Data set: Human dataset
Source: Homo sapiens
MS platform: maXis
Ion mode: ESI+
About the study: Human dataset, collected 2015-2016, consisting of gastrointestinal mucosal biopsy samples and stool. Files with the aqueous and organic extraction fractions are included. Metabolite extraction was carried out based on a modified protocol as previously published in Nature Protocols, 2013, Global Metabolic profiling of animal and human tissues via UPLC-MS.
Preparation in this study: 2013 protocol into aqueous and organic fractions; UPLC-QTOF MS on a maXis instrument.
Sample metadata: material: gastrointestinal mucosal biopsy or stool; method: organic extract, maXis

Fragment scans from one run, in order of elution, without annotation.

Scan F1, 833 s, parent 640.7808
132.990 | 621
166.084 | 607
190.912 | 823
206.144 | 837
236.966 | 621
371.248 | 729
429.287 | 675
516.336 | 648
565.896 | 999
599.078 | 580
609.690 | 770
618.820 | 783
628.434 | 607
632.405 | 675
639.059 | 810

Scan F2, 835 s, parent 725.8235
117.090 | 97
175.134 | 111
185.129 | 104
186.120 | 138
187.994 | 118
215.149 | 129
217.051 | 127
250.177 | 109
318.866 | 102
331.208 | 100
380.230 | 97
438.779 | 104
438.788 | 102
445.945 | 122
458.804 | 109
495.324 | 106
496.326 | 208
525.573 | 111
554.361 | 143
563.378 | 193
582.388 | 109
603.424 | 127
619.036 | 134
632.708 | 102
640.727 | 106
645.022 | 125
659.768 | 118
689.803 | 125
698.060 | 152
698.780 | 159
699.469 | 118
701.150 | 102
703.381 | 145
710.482 | 147
723.709 | 129
725.827 | 999

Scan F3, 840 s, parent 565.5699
135.000 | 80
158.964 | 198
159.969 | 125
161.016 | 83
168.092 | 125
170.036 | 113
185.012 | 88
190.910 | 128
191.899 | 83
202.907 | 110
203.026 | 88
226.953 | 98
254.245 | 93
268.054 | 80
281.304 | 231
282.280 | 999
283.131 | 90
283.288 | 103
284.291 | 100
299.305 | 188
300.314 | 115
309.329 | 176
310.314 | 507
311.311 | 346
312.322 | 98
328.350 | 115
337.157 | 88
337.976 | 83
342.782 | 90
361.173 | 88
394.975 | 83
453.056 | 80
507.142 | 98
544.374 | 95
562.415 | 208
563.369 | 125

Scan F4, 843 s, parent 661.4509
115.074 | 62
157.123 | 141
158.967 | 65
233.184 | 66
235.161 | 65
255.961 | 81
323.123 | 75
333.712 | 93
357.157 | 65
362.733 | 86
371.228 | 89
372.248 | 67
412.084 | 80
413.228 | 74
422.782 | 63
430.283 | 66
449.314 | 92
546.374 | 62
608.761 | 65
632.424 | 62
656.451 | 67
661.450 | 999

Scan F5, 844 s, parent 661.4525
101.093 | 83
113.077 | 81
157.123 | 99
162.050 | 88
170.062 | 76
284.823 | 93
323.074 | 75
331.267 | 68
373.817 | 65
429.280 | 91
491.432 | 69
505.351 | 86
585.394 | 68
596.713 | 76
605.844 | 65
634.724 | 66
647.764 | 89
661.452 | 999

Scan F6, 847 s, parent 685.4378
117.096 | 92
131.011 | 76
148.045 | 84
149.047 | 78
186.137 | 87
188.108 | 81
190.905 | 75
206.896 | 61
226.950 | 56
232.180 | 91
257.011 | 58
274.924 | 69
285.078 | 103
310.307 | 59
345.253 | 81
435.939 | 59
436.250 | 56
447.296 | 84
457.316 | 83
466.981 | 56
487.329 | 56
519.249 | 59
538.346 | 67
580.386 | 61
622.883 | 58
639.065 | 70
661.113 | 97
661.450 | 106
661.782 | 81
664.068 | 80
679.891 | 59
681.807 | 94
685.441 | 999

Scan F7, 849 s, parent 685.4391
115.073 | 62
158.969 | 61
170.038 | 99
172.994 | 69
173.127 | 93
177.112 | 67
190.902 | 69
206.140 | 107
226.957 | 76
228.937 | 64
233.088 | 74
336.193 | 67
351.250 | 74
352.194 | 62
362.786 | 71
409.757 | 67
429.290 | 71
433.009 | 64
505.141 | 87
516.141 | 116
554.379 | 83
585.372 | 109
604.727 | 73
642.767 | 76
659.970 | 102
661.450 | 66
661.787 | 76
662.125 | 118
663.118 | 64
670.447 | 83
682.991 | 61
683.288 | 69
685.438 | 999

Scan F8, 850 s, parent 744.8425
175.034 | 132
175.136 | 148
218.925 | 145
289.205 | 125
293.182 | 117
314.203 | 112
331.209 | 226
333.211 | 151
352.743 | 151
425.123 | 130
429.288 | 119
448.885 | 151
466.292 | 171
467.311 | 135
545.375 | 182
550.320 | 169
554.382 | 119
563.397 | 119
583.890 | 135
610.983 | 122
624.393 | 117
642.449 | 122
680.453 | 117
718.470 | 114
720.862 | 130
732.229 | 114
740.010 | 125
741.229 | 174
741.695 | 148
742.459 | 130
744.842 | 999

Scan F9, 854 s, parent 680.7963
115.075 | 88
117.097 | 85
157.121 | 95
174.128 | 67
175.950 | 63
197.116 | 67
202.939 | 77
206.140 | 60
206.895 | 60
353.230 | 68
371.239 | 91
371.743 | 75
408.997 | 77
429.276 | 85
443.134 | 61
445.140 | 60
447.289 | 62
469.321 | 121
516.341 | 72
603.920 | 93
614.679 | 65
661.443 | 86
666.783 | 60
671.473 | 66
676.696 | 58
677.472 | 72
680.793 | 999

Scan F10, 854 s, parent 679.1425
107.967 | 999
139.969 | 483
140.981 | 483
158.968 | 473
177.116 | 494
181.095 | 473
184.905 | 516
190.893 | 483
198.067 | 601
206.142 | 569
217.929 | 537
269.154 | 601
318.992 | 473
340.962 | 473
362.746 | 473
400.760 | 473
411.262 | 677
512.860 | 526
525.361 | 473
563.405 | 473
662.939 | 516
666.788 | 483
677.474 | 644
677.634 | 634

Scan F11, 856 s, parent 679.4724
157.121 | 999
177.118 | 348
192.098 | 304
206.149 | 304
218.928 | 255
237.079 | 230
353.220 | 235
371.231 | 421
413.280 | 274
420.293 | 240
427.136 | 245
429.283 | 500
458.310 | 333
458.817 | 274
487.814 | 240
491.289 | 230
675.565 | 230
677.472 | 563

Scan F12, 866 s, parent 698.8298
158.020 | 325
158.968 | 999
162.997 | 280
175.042 | 348
177.123 | 280
224.068 | 314
231.108 | 285
256.912 | 228
275.040 | 245
317.001 | 257
408.309 | 245
425.309 | 228
429.307 | 257
465.005 | 337
467.329 | 331
485.324 | 320
532.025 | 280
544.347 | 257
545.379 | 263
558.686 | 234
577.374 | 325
621.097 | 240
623.937 | 268
631.326 | 263
633.043 | 337
641.569 | 291
650.400 | 234
679.456 | 411
691.970 | 251

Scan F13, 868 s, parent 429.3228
147.122 | 96
153.051 | 68
158.964 | 153
161.021 | 71
162.114 | 90
177.110 | 75
192.074 | 63
203.109 | 108
226.953 | 128
232.991 | 80
240.262 | 56
253.067 | 96
293.067 | 51
313.154 | 60
345.234 | 51
346.093 | 56
346.245 | 78
385.234 | 61
412.394 | 65
427.344 | 179
429.321 | 999

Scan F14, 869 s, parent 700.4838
61.951 | 68
97.065 | 83
107.965 | 67
133.089 | 80
158.964 | 101
177.127 | 97
197.037 | 80
226.951 | 302
227.955 | 70
235.164 | 68
293.204 | 68
315.936 | 82
345.221 | 67
345.250 | 74
352.798 | 88
364.986 | 73
371.243 | 76
449.313 | 71
457.291 | 91
556.389 | 67
563.397 | 77
583.402 | 83
602.720 | 91
641.953 | 71
644.467 | 83
646.059 | 85
680.797 | 71
684.910 | 73
700.483 | 999

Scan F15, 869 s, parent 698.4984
147.003 | 335
157.125 | 447
158.966 | 999
177.127 | 427
226.956 | 776
264.195 | 270
345.242 | 270
371.252 | 427
390.893 | 388
396.073 | 289
400.259 | 329
411.279 | 348
417.295 | 322
426.994 | 289
430.286 | 421
430.955 | 296
564.376 | 270
577.873 | 335
583.883 | 335
618.714 | 276
639.404 | 276
685.186 | 401
688.827 | 322
695.463 | 309

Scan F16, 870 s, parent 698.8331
133.049 | 384
140.974 | 296
206.138 | 431
215.165 | 514
226.954 | 999
235.162 | 290
293.122 | 331
322.225 | 290
339.007 | 337
371.243 | 296
389.255 | 331
432.788 | 355
462.127 | 296
662.438 | 290
681.824 | 290
690.490 | 461

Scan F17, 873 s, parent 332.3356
91.054 | 127
92.061 | 105
148.089 | 68
154.847 | 58
208.124 | 60
230.157 | 68
237.117 | 70
240.273 | 999
241.276 | 232
242.287 | 62
245.165 | 55
266.036 | 60
272.162 | 75
275.170 | 85
314.167 | 68
330.277 | 58
332.336 | 574

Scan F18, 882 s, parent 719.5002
90.006 | 69
154.086 | 77
157.125 | 107
161.023 | 108
170.030 | 75
218.060 | 93
221.035 | 82
226.957 | 90
235.164 | 69
247.177 | 67
264.181 | 67
307.093 | 78
343.233 | 67
351.090 | 67
371.253 | 78
380.752 | 66
386.060 | 82
399.756 | 81
405.209 | 67
444.130 | 80
445.288 | 66
446.183 | 90
454.902 | 73
469.318 | 77
487.343 | 92
544.376 | 96
589.755 | 87
591.394 | 69
633.775 | 70
666.297 | 69
703.783 | 69
712.410 | 75
716.357 | 85
719.505 | 999

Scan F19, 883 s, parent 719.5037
117.092 | 75
157.127 | 180
158.130 | 136
170.032 | 92
175.956 | 92
206.142 | 136
215.146 | 87
244.960 | 84
273.215 | 88
287.016 | 90
293.199 | 84
313.201 | 75
323.257 | 74
343.225 | 72
348.132 | 93
375.062 | 77
425.962 | 85
429.285 | 90
513.357 | 90
545.373 | 84
553.871 | 80
609.433 | 75
689.130 | 77
703.478 | 111
707.045 | 97
716.507 | 97
717.003 | 102
719.503 | 999

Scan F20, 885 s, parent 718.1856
107.976 | 262
157.123 | 999
166.126 | 279
177.019 | 229
205.053 | 257
226.954 | 442
227.158 | 235
233.191 | 311
241.011 | 279
255.167 | 246
264.191 | 246
342.233 | 306
346.246 | 262
353.219 | 246
353.245 | 246
405.102 | 262
487.329 | 235
544.868 | 284
592.974 | 251
656.787 | 289
705.823 | 246

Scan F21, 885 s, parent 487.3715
158.964 | 92
161.020 | 65
175.052 | 70
192.954 | 65
194.008 | 72
217.954 | 61
282.938 | 55
282.969 | 83
285.812 | 48
295.100 | 55
317.209 | 72
319.229 | 61
320.981 | 59
400.202 | 72
401.346 | 72
422.964 | 57
427.314 | 90
485.378 | 68
487.365 | 999

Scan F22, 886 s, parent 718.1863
133.050 | 611
157.127 | 999
177.122 | 339
206.138 | 347
226.958 | 495
234.179 | 413
242.946 | 462
245.004 | 347
341.248 | 603
345.245 | 677
397.241 | 396
411.226 | 462
428.281 | 371
469.315 | 396
507.359 | 363
603.595 | 347
639.066 | 405
680.479 | 380
714.797 | 479

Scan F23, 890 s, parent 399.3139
107.961 | 58
117.958 | 63
134.976 | 50
140.991 | 68
184.897 | 65
219.142 | 104
220.166 | 73
224.084 | 53
229.117 | 79
231.061 | 74
233.074 | 62
271.158 | 52
324.101 | 63
328.314 | 70
349.990 | 57
371.136 | 50
397.290 | 45
397.387 | 100
399.314 | 999

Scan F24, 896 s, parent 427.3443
128.954 | 112
142.990 | 150
146.018 | 143
158.964 | 314
190.901 | 143
193.074 | 129
193.096 | 143
221.988 | 129
222.982 | 115
226.948 | 126
257.938 | 129
276.009 | 108
295.102 | 154
299.263 | 126
341.235 | 164
342.125 | 147
343.222 | 178
344.245 | 206
345.241 | 70
359.200 | 133
360.987 | 161
423.342 | 112
424.489 | 105
425.187 | 129
425.318 | 150
427.343 | 999

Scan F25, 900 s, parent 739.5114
107.979 | 127
204.131 | 127
214.152 | 122
215.170 | 98
216.073 | 113
226.940 | 93
235.156 | 107
254.062 | 104
267.176 | 95
313.140 | 104
352.797 | 107
415.037 | 131
458.816 | 102
469.306 | 118
487.831 | 113
498.673 | 93
536.363 | 111
553.875 | 107
563.698 | 100
574.499 | 115
604.446 | 93
604.734 | 91
623.425 | 91
680.800 | 124
710.732 | 91
716.170 | 91
719.775 | 127
725.174 | 100
735.078 | 109
735.488 | 91
737.151 | 149
737.484 | 122
737.927 | 95
739.512 | 999

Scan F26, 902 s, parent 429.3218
90.975 | 174
107.967 | 75
158.967 | 163
185.077 | 62
203.180 | 79
206.178 | 64
212.127 | 71
218.996 | 75
222.976 | 82
226.955 | 208
229.082 | 67
237.137 | 66
243.850 | 69
255.128 | 81
293.073 | 60
303.113 | 64
315.122 | 73
343.218 | 66
345.248 | 172
350.972 | 47
362.090 | 66
375.173 | 58
382.160 | 56
386.283 | 60
389.077 | 58
427.344 | 262
429.321 | 999

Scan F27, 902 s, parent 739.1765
117.087 | 101
157.126 | 121
175.957 | 94
186.129 | 107
206.138 | 101
215.167 | 185
222.976 | 98
226.955 | 123
235.172 | 139
243.943 | 105
245.123 | 92
342.717 | 110
353.215 | 94
494.991 | 114
507.336 | 96
522.301 | 98
545.369 | 118
681.453 | 92
687.969 | 159
699.969 | 92
701.471 | 94
715.163 | 103
723.741 | 107
725.483 | 103
735.477 | 92
735.811 | 94
737.501 | 183
739.175 | 999

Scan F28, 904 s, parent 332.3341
89.035 | 81
91.053 | 678
92.056 | 105
107.062 | 112
134.095 | 70
148.091 | 62
153.063 | 66
162.109 | 51
165.115 | 70
166.099 | 81
189.114 | 83
195.075 | 70
206.999 | 59
207.139 | 75
208.122 | 132
230.147 | 75
231.102 | 73
231.126 | 68
235.131 | 66
237.076 | 90
240.270 | 999
241.275 | 152
242.275 | 59
243.021 | 68
258.097 | 55
264.123 | 90
271.159 | 70
286.110 | 57
292.113 | 62
332.333 | 900

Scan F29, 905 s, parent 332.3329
91.056 | 295
92.054 | 56
129.992 | 57
136.117 | 81
152.082 | 93
159.979 | 57
165.112 | 57
178.064 | 87
197.059 | 59
240.270 | 999
241.274 | 130
284.080 | 53
330.174 | 56
330.232 | 64
330.318 | 53
332.336 | 843

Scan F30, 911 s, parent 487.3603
109.104 | 102
135.000 | 110
162.017 | 126
164.119 | 139
170.035 | 118
180.973 | 121
180.997 | 102
184.976 | 80
200.952 | 83
201.082 | 142
208.935 | 91
212.039 | 107
212.236 | 129
267.093 | 94
281.005 | 94
284.819 | 94
286.038 | 88
286.065 | 91
317.204 | 104
395.457 | 104
401.220 | 94
402.245 | 126
419.058 | 139
485.348 | 121
485.382 | 212
485.427 | 91
487.359 | 999
